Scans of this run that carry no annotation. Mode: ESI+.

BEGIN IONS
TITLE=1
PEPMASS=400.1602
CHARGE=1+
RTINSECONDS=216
187.112 13
201.091 13
227.107 14
229.122 18
231.102 20
245.117 16
255.101 18
257.117 16
259.096 15
273.112 34
283.096 18
283.133 12
291.123 21
301.107 43
301.143 24
305.102 14
319.117 61
319.154 17
329.102 24
329.139 18
337.128 40
347.112 61
347.150 35
365.086 14
365.123 100
365.161 26
383.134 59
400.159 22
END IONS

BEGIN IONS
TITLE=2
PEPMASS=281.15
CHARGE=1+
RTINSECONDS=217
93.070 3
96.081 7
97.065 3
107.085 3
119.086 5
122.060 7
124.076 14
145.101 4
147.080 4
147.092 11
147.116 3
161.096 3
165.102 10
173.096 3
175.112 5
189.091 5
190.123 5
208.133 9
217.084 4
218.118 5
235.097 3
235.144 4
236.128 8
246.113 3
253.155 8
263.138 12
264.122 9
281.150 100
END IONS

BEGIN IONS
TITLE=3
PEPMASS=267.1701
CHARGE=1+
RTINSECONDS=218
75.044 2
83.049 2
89.060 3
95.049 1
99.044 2
101.060 4
111.044 8
119.070 1
125.060 3
129.055 7
133.086 1
139.039 4
141.055 1
143.070 7
161.096 1
161.108 1
171.066 1
175.075 1
185.081 2
203.105 1
203.155 9
221.131 2
222.113 2
231.149 43
249.124 3
249.160 25
250.107 2
267.170 100
END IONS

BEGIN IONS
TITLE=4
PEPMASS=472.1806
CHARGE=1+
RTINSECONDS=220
283.133 26
285.112 26
299.127 21
303.122 20
313.106 24
317.139 20
327.123 39
329.139 25
331.117 25
345.134 42
355.117 42
355.155 24
359.112 20
363.147 22
373.128 67
377.123 20
391.091 26
391.141 78
401.119 44
401.162 26
409.111 22
409.158 31
419.132 82
419.174 20
437.148 100
447.347 21
455.165 23
472.184 27
END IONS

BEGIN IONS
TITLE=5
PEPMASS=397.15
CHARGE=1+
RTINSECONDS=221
109.065 31
159.081 30
173.097 42
189.091 31
199.112 30
201.091 32
203.106 31
213.092 39
227.107 39
231.101 33
241.122 40
243.100 32
255.102 38
269.117 46
273.112 41
287.092 31
287.128 68
297.112 57
315.123 92
333.098 42
333.135 81
343.119 46
351.148 44
361.130 96
362.127 44
379.145 100
380.133 45
397.154 80
END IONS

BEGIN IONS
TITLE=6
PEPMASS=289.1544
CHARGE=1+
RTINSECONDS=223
214.110 3
229.134 10
242.105 3
257.128 100
271.108 3
289.155 39
END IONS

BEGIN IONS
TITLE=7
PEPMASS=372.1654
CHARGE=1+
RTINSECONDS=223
187.111 13
189.091 14
203.107 14
205.086 14
217.086 13
227.107 16
229.122 17
231.102 17
245.118 28
249.112 14
255.102 18
273.112 42
273.148 16
277.108 20
291.087 19
291.123 56
301.107 30
301.142 16
309.096 24
309.133 34
319.081 17
319.118 71
319.154 24
337.091 34
337.128 100
337.165 15
355.101 20
355.139 47
END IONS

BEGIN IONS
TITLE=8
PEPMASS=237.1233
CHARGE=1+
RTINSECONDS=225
93.070 3
96.044 5
98.060 6
105.070 3
107.086 3
109.065 12
119.086 3
121.101 4
124.076 3
131.085 2
135.081 3
136.112 3
139.076 4
140.071 5
145.101 3
149.096 3
160.068 4
164.107 48
166.123 6
173.096 3
177.090 3
191.103 4
192.102 38
209.129 6
219.116 7
219.151 4
220.097 4
237.124 100
END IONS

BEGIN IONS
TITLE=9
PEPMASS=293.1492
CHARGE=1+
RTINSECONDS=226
124.076 9
136.076 5
138.091 5
145.101 4
150.055 5
152.071 8
159.081 5
159.117 6
173.096 5
174.091 12
176.107 7
187.112 6
192.102 11
201.127 5
202.123 31
204.138 34
229.119 5
230.118 13
232.133 5
247.143 15
248.128 97
249.160 5
258.112 7
261.123 5
275.101 5
275.138 28
276.123 32
293.149 100
END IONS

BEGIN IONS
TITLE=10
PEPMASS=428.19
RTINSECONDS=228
215.106 18
227.107 19
241.122 19
255.102 22
257.118 21
273.112 27
283.096 22
283.132 20
285.112 17
287.092 17
287.124 19
301.107 34
301.143 23
311.127 26
319.118 24
329.102 38
329.138 56
347.112 65
347.149 44
357.096 24
357.133 42
365.123 55
375.106 56
375.144 73
393.117 100
393.156 65
411.120 49
411.169 25
END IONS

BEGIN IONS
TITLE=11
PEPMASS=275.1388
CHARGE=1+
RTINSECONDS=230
93.070 2
105.070 3
107.086 2
110.060 3
119.086 2
126.055 2
133.101 2
136.076 2
146.060 2
150.091 2
157.101 2
159.117 2
161.133 11
169.069 2
173.096 2
173.133 1
185.096 1
187.112 2
214.123 16
215.106 6
216.139 2
229.123 2
230.118 2
231.114 2
257.091 2
257.128 7
258.112 14
275.139 100
END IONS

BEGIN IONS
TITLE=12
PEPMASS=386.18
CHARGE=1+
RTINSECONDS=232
161.096 18
173.096 18
189.091 18
215.107 23
217.122 20
231.101 20
241.122 25
245.117 23
259.097 26
259.132 29
261.112 23
269.117 25
277.107 26
287.091 34
287.127 62
291.123 23
305.102 63
305.138 55
315.122 41
323.112 57
323.149 30
333.096 49
333.133 100
351.107 96
351.144 90
368.130 23
369.117 51
369.155 47
END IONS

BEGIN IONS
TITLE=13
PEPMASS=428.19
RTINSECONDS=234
227.108 19
229.122 23
241.122 21
255.101 25
257.118 21
273.112 23
283.096 23
283.133 26
285.112 23
287.128 24
301.107 42
301.143 28
311.127 31
319.118 29
329.101 40
329.138 54
347.112 72
347.149 58
357.096 27
357.133 41
365.123 55
365.161 20
375.106 58
375.145 87
393.117 100
393.156 73
411.120 51
411.168 33
END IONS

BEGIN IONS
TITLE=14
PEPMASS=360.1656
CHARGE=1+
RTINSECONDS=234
173.096 15
177.091 17
187.112 15
191.108 17
201.090 14
205.085 14
205.122 15
207.101 15
217.122 17
219.101 22
233.118 31
243.102 21
247.097 20
251.091 14
261.112 46
265.107 25
279.086 22
279.122 65
289.107 37
297.096 28
297.133 41
307.081 17
307.117 86
307.153 21
325.091 33
325.128 100
342.173 50
343.138 39
END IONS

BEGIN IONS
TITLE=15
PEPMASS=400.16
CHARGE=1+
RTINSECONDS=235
203.107 14
227.107 16
229.123 14
231.101 15
245.117 14
255.101 18
257.118 16
259.097 14
273.113 32
275.128 14
283.097 13
283.133 14
291.123 23
301.108 37
301.144 32
303.124 14
305.102 14
319.119 66
319.155 24
323.113 13
329.102 21
329.139 22
337.129 47
347.113 56
347.150 46
365.124 100
365.162 36
383.132 58
END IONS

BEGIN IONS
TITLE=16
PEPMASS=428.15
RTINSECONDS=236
229.122 23
255.102 25
257.117 22
273.112 33
283.097 22
283.132 34
285.112 25
287.128 30
301.107 40
301.143 31
311.127 36
315.122 22
319.117 29
329.102 47
329.138 63
333.134 25
347.112 69
347.149 63
357.096 26
357.133 49
365.123 58
365.161 24
375.106 58
375.145 86
393.117 97
393.156 100
411.119 54
411.167 46
END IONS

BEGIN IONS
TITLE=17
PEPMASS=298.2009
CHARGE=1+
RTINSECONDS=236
81.070 2
86.060 1
95.086 2
110.060 1
119.086 1
130.050 2
135.081 1
140.107 8
156.066 5
166.086 2
184.097 36
190.122 1
192.101 1
206.117 1
210.113 3
234.112 4
234.185 6
252.122 2
252.196 7
262.108 2
263.093 1
263.128 4
280.119 6
280.157 2
280.190 30
281.103 2
281.139 9
298.202 100
END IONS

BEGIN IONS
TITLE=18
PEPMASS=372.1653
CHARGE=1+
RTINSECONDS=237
89.060 14
173.096 12
187.112 13
203.107 20
217.122 15
227.107 13
229.122 18
231.102 17
245.117 28
247.132 12
263.128 19
273.112 40
273.148 18
277.107 17
291.087 16
291.123 59
301.107 24
301.143 17
309.096 17
309.133 44
319.118 69
319.154 29
337.091 27
337.128 100
337.165 24
354.074 27
355.102 14
355.139 55
END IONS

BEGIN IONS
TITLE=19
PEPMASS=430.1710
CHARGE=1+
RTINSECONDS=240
241.122 19
243.102 20
245.117 17
257.117 22
259.133 18
271.098 19
275.128 19
285.112 35
287.128 22
289.107 25
303.122 37
313.107 31
313.143 19
317.102 21
321.133 23
331.117 58
331.155 32
335.112 23
349.128 84
349.165 17
359.112 38
359.150 27
367.139 44
377.123 88
377.161 35
395.134 100
395.172 22
413.143 41
END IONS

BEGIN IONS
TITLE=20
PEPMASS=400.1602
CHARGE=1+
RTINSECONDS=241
173.096 14
215.107 14
229.122 21
231.102 18
245.117 15
255.102 17
255.137 14
257.118 19
259.097 15
273.112 33
275.129 16
283.097 14
283.133 18
291.123 21
301.107 40
301.144 34
319.118 65
319.155 28
329.102 21
329.139 28
337.129 51
347.113 61
347.150 48
365.124 100
365.161 45
382.149 17
383.134 58
383.173 17
END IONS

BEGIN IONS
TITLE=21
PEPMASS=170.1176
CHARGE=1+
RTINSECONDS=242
79.054 38
81.070 13
82.065 3
83.049 3
83.086 58
84.081 3
86.060 12
91.054 3
93.070 17
97.101 100
100.076 6
100.112 13
107.085 90
109.101 10
111.080 5
117.070 5
124.112 50
125.096 92
135.080 41
142.123 32
152.107 9
153.091 18
170.117 70
END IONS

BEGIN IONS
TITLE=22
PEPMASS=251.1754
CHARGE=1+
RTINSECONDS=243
163.124 2
164.131 2
205.170 13
233.165 57
234.112 2
251.175 100
END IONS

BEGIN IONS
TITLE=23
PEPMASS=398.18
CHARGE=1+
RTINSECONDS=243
215.106 17
227.106 16
229.122 15
243.138 14
253.122 17
255.138 15
257.116 17
271.133 24
289.113 15
289.140 17
299.127 37
317.102 27
317.138 49
327.123 23
334.130 16
335.112 35
335.150 31
345.096 20
345.133 62
345.170 19
362.122 17
363.107 51
363.144 100
380.130 32
380.171 15
381.117 33
381.156 63
398.176 20
END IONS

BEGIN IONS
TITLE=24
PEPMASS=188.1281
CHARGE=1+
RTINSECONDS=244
79.056 7
81.071 2
83.087 9
93.071 4
97.101 22
107.086 30
109.101 3
111.081 2
124.112 13
125.096 34
135.080 26
142.086 2
142.123 18
152.107 9
153.091 19
170.118 100
171.102 5
188.127 2
END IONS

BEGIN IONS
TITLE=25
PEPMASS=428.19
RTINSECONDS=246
241.123 20
257.116 23
259.132 20
269.117 19
273.112 23
283.133 32
285.112 21
287.128 25
301.108 31
301.143 33
311.127 28
315.122 23
319.117 28
329.101 41
329.138 62
333.133 24
347.112 63
347.150 62
357.133 48
365.123 52
365.161 25
375.106 53
375.145 84
393.116 98
393.156 100
411.127 38
411.175 39
428.194 36
END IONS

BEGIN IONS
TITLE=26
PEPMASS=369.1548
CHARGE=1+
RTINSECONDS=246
147.080 39
157.101 41
173.096 46
185.096 44
187.112 42
189.091 47
199.112 48
217.086 42
217.123 41
227.107 40
231.102 43
241.122 60
245.117 50
259.096 43
259.133 56
287.092 44
287.128 99
305.102 57
305.138 81
315.122 57
323.151 39
333.097 41
333.134 100
334.133 61
351.107 42
351.147 98
352.142 71
369.152 48
END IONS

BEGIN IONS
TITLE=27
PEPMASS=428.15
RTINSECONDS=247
215.107 22
227.107 21
229.122 21
241.123 25
257.118 24
269.117 22
283.132 28
285.115 22
287.128 28
301.107 35
301.143 37
311.128 29
315.123 21
319.118 31
329.101 35
329.139 75
339.123 24
347.112 59
347.149 63
357.134 56
365.121 49
365.162 23
375.106 54
375.144 92
393.116 82
393.155 100
411.119 46
411.168 34
END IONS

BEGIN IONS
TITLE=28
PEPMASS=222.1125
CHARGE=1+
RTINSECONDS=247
134.060 2
148.076 3
148.112 4
149.096 2
158.096 2
176.107 7
177.091 4
178.123 4
194.118 78
204.102 5
204.138 3
205.086 4
222.113 100
END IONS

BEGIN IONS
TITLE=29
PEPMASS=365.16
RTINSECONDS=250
109.065 37
119.085 34
145.101 36
157.101 39
171.117 34
173.096 35
185.096 37
187.112 33
199.111 38
211.112 45
213.092 39
213.127 35
227.107 48
241.122 42
255.102 46
255.137 55
273.112 55
273.147 34
283.133 58
301.108 63
301.144 82
319.119 51
319.151 40
329.102 32
329.140 80
347.066 46
347.115 75
347.154 100
END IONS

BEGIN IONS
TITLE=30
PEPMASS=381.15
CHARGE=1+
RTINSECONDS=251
109.065 37
157.101 37
163.076 33
171.117 35
173.096 43
199.112 34
211.112 39
215.106 37
227.107 32
229.122 49
243.102 39
243.138 32
253.123 37
255.138 34
257.116 45
271.133 49
289.145 34
299.127 92
303.124 36
317.103 36
317.139 79
327.123 45
335.113 32
335.151 47
345.135 88
363.108 36
363.148 100
364.138 45
END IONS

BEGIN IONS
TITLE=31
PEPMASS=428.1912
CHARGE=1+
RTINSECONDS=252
215.107 19
227.107 22
241.122 21
255.102 19
255.138 20
257.117 22
273.112 22
283.133 23
287.128 28
301.107 31
301.143 32
311.128 32
319.118 27
329.101 33
329.138 65
333.133 19
347.112 51
347.149 68
357.133 42
365.123 41
365.160 34
375.106 53
375.145 89
393.116 74
393.155 100
411.118 45
411.176 38
428.190 34
END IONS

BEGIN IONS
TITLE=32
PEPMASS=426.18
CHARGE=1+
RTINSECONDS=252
229.123 15
239.107 18
253.123 14
271.132 15
281.118 17
283.132 19
285.112 16
299.128 31
301.143 14
303.123 14
317.139 19
327.122 44
327.159 23
329.139 14
331.118 17
345.134 59
345.171 18
355.117 21
355.155 15
363.144 37
373.128 65
373.166 23
390.162 18
391.100 14
391.139 100
391.176 15
408.172 21
409.150 64
END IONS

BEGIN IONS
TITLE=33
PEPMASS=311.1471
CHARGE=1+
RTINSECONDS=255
107.085 6
109.065 7
119.086 8
133.101 6
135.080 6
145.101 8
149.096 7
159.080 8
159.117 9
161.096 8
173.096 8
177.091 7
187.112 8
191.107 8
201.091 8
203.107 7
205.086 7
205.122 7
219.101 8
229.122 9
247.095 12
247.132 7
265.104 7
275.128 10
293.103 6
293.143 12
294.133 12
311.147 100
END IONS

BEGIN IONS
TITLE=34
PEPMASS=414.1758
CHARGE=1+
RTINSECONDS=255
215.107 14
227.107 16
241.123 17
243.138 14
245.117 15
259.132 14
269.117 22
271.133 15
273.112 17
287.128 33
297.112 17
305.138 20
315.122 45
315.159 22
319.118 15
333.096 16
333.133 61
337.128 15
343.117 29
343.155 24
351.107 13
351.144 38
361.128 71
361.166 30
379.100 19
379.139 100
379.177 21
397.150 46
END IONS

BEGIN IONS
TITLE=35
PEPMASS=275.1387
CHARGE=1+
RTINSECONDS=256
81.034 3
94.065 6
105.070 3
119.085 4
122.060 34
133.101 9
136.076 8
137.060 3
143.086 3
145.101 5
147.117 5
154.086 3
157.101 3
159.117 14
161.096 13
162.128 3
176.143 3
187.112 11
188.107 20
190.123 12
202.123 11
204.138 29
229.123 3
230.118 60
232.133 18
257.127 4
258.111 4
275.139 100
END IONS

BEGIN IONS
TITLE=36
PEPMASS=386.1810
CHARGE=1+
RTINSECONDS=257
187.112 14
199.112 14
215.107 16
217.123 16
227.107 15
231.101 15
241.122 20
245.118 21
259.096 16
259.133 29
269.117 20
273.112 14
277.107 18
277.143 15
287.092 16
287.128 50
291.123 18
305.102 33
305.138 63
315.122 33
323.112 39
323.149 36
333.096 20
333.133 80
351.107 48
351.144 100
369.117 30
369.155 55
END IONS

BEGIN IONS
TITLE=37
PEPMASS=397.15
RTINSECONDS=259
145.101 37
157.101 38
161.096 34
173.096 38
187.111 38
199.112 35
215.107 38
227.107 48
229.123 41
231.101 35
241.123 47
243.138 39
245.117 43
269.117 48
271.132 38
273.112 51
287.128 70
315.123 84
315.159 47
333.133 100
343.117 49
343.155 34
351.146 40
361.129 87
361.166 38
362.125 38
379.136 92
380.134 50
END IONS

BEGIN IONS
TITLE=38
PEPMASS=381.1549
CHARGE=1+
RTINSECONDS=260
109.065 31
135.081 31
147.080 32
157.101 30
171.117 33
173.096 29
177.091 30
189.091 31
199.112 34
201.091 32
211.112 30
215.107 42
229.122 48
243.101 31
253.122 43
255.138 31
257.117 48
271.133 53
289.143 34
299.127 70
317.102 36
317.139 98
327.123 33
335.151 45
345.134 76
363.147 100
364.140 33
381.154 79
END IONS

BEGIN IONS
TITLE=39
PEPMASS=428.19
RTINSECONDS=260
241.124 20
255.101 19
257.118 20
269.117 19
273.112 20
283.132 28
287.127 22
301.106 32
301.143 39
311.127 28
315.122 25
319.117 21
319.154 18
329.101 29
329.138 67
333.133 23
347.112 52
347.149 67
357.133 42
365.123 34
365.160 26
375.106 40
375.144 100
393.116 58
393.155 97
411.127 38
411.175 37
428.191 24
END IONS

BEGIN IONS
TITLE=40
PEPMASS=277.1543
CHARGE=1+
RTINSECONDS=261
105.070 2
109.065 3
119.085 3
121.065 3
133.101 2
135.080 2
145.101 2
147.117 8
148.076 4
150.091 2
159.117 2
161.096 4
161.132 7
162.091 2
162.128 4
163.112 2
176.143 5
187.111 3
189.127 7
190.123 24
204.138 19
232.133 100
259.146 2
277.154 95
END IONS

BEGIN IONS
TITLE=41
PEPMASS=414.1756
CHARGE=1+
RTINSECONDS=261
227.107 17
241.123 15
245.117 19
259.133 15
269.117 27
271.133 17
273.112 20
287.128 36
297.112 19
301.107 15
305.138 20
315.122 49
315.158 21
319.117 22
333.133 68
333.170 16
337.128 15
343.117 26
343.155 23
351.107 15
351.144 44
361.128 75
361.166 40
379.100 17
379.139 100
379.177 19
397.149 46
414.171 16
END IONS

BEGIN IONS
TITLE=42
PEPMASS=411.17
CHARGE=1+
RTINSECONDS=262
109.065 32
161.096 31
173.096 38
185.096 32
189.091 34
203.106 31
227.107 43
241.123 42
255.102 42
257.118 36
269.117 40
273.112 36
283.133 39
287.127 34
301.107 42
301.143 48
311.128 35
315.123 34
329.138 81
333.134 32
347.112 53
347.151 79
357.133 48
365.164 33
375.145 100
376.144 60
393.159 90
394.153 56
END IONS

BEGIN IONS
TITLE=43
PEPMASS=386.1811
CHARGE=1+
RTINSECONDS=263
173.096 13
217.123 16
227.107 13
231.102 13
231.138 12
241.123 20
243.138 15
245.117 19
259.096 15
259.133 26
269.117 17
273.112 14
277.107 17
277.143 17
287.128 46
291.122 16
305.101 26
305.138 62
315.122 32
323.112 26
323.149 33
333.096 25
333.133 74
333.169 17
351.106 43
351.144 100
369.116 17
369.154 47
END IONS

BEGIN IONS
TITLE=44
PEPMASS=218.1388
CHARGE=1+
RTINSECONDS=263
95.086 8
97.065 22
113.096 11
115.075 5
143.070 6
155.107 100
183.101 2
201.112 14
END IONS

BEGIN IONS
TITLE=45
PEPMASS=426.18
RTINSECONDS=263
215.106 14
239.108 14
255.138 14
257.117 16
271.132 17
281.117 14
283.132 18
285.112 18
299.127 30
301.143 16
303.122 15
309.112 14
317.139 20
327.122 41
327.159 26
331.118 17
345.133 56
345.171 17
349.128 13
355.117 19
355.156 16
363.145 41
373.128 60
373.166 33
391.139 100
391.177 21
408.165 23
409.149 61
END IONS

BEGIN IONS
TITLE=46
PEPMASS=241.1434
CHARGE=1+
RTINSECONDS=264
81.070 4
85.028 18
93.070 4
95.085 4
97.028 2
99.044 2
101.023 94
107.085 12
109.065 11
109.101 2
121.065 9
121.101 13
123.080 6
123.117 36
125.096 9
139.075 3
139.112 7
147.080 4
149.060 3
149.096 4
163.112 3
165.091 20
167.070 6
167.107 4
181.122 3
205.122 6
223.133 100
241.143 44
END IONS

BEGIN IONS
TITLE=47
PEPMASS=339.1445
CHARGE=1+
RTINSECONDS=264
109.065 39
145.101 52
147.080 38
157.101 40
159.080 38
159.117 46
161.096 43
173.096 53
187.112 56
203.106 40
215.107 57
219.102 38
229.122 68
231.138 39
233.116 47
247.132 47
257.117 82
261.113 38
275.129 95
285.112 37
293.140 47
303.123 84
303.159 77
321.102 41
321.136 100
321.172 40
322.130 42
339.144 96
END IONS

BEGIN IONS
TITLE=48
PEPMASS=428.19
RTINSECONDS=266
215.106 17
241.123 21
255.138 23
259.132 18
273.112 22
283.133 26
285.148 18
287.128 21
301.107 30
301.143 36
311.127 29
319.118 24
329.101 26
329.138 73
333.133 23
347.112 51
347.149 69
351.144 20
357.133 47
365.123 37
365.160 39
375.106 38
375.144 100
393.116 63
393.155 96
411.126 31
411.173 50
428.193 26
END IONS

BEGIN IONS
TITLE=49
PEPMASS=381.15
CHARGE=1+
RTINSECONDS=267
109.065 33
145.101 33
157.101 38
171.117 34
173.096 33
189.092 35
199.112 38
211.112 38
213.127 33
215.107 46
229.122 55
243.100 34
243.138 39
253.122 42
257.118 50
271.133 66
275.128 37
285.112 34
289.144 37
299.128 75
303.123 34
317.139 91
327.123 37
335.150 53
345.134 82
345.170 33
363.145 100
364.140 41
END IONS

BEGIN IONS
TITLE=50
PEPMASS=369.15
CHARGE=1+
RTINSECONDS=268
105.070 42
109.065 50
119.086 45
123.081 43
129.037 76
145.101 46
147.080 42
151.057 100
157.101 47
161.096 46
173.096 45
187.112 41
199.112 41
203.106 47
209.099 87
227.107 52
241.122 55
245.117 58
259.133 75
269.118 44
287.128 92
305.139 98
315.123 60
323.151 46
333.134 100
334.133 51
351.146 95
352.144 59
END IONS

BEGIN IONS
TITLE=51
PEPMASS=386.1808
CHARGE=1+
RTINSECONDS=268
203.106 15
215.107 16
217.122 15
241.123 17
243.138 16
245.117 19
259.097 18
259.133 28
269.117 16
273.113 16
277.143 23
287.128 43
291.122 20
305.101 27
305.138 66
309.134 16
315.122 35
315.159 17
323.112 29
323.149 35
333.096 15
333.133 73
333.170 19
351.107 36
351.144 100
368.174 16
369.116 22
369.155 48
END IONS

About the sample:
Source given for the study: environmental samples
MS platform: Q Exactive
Sample: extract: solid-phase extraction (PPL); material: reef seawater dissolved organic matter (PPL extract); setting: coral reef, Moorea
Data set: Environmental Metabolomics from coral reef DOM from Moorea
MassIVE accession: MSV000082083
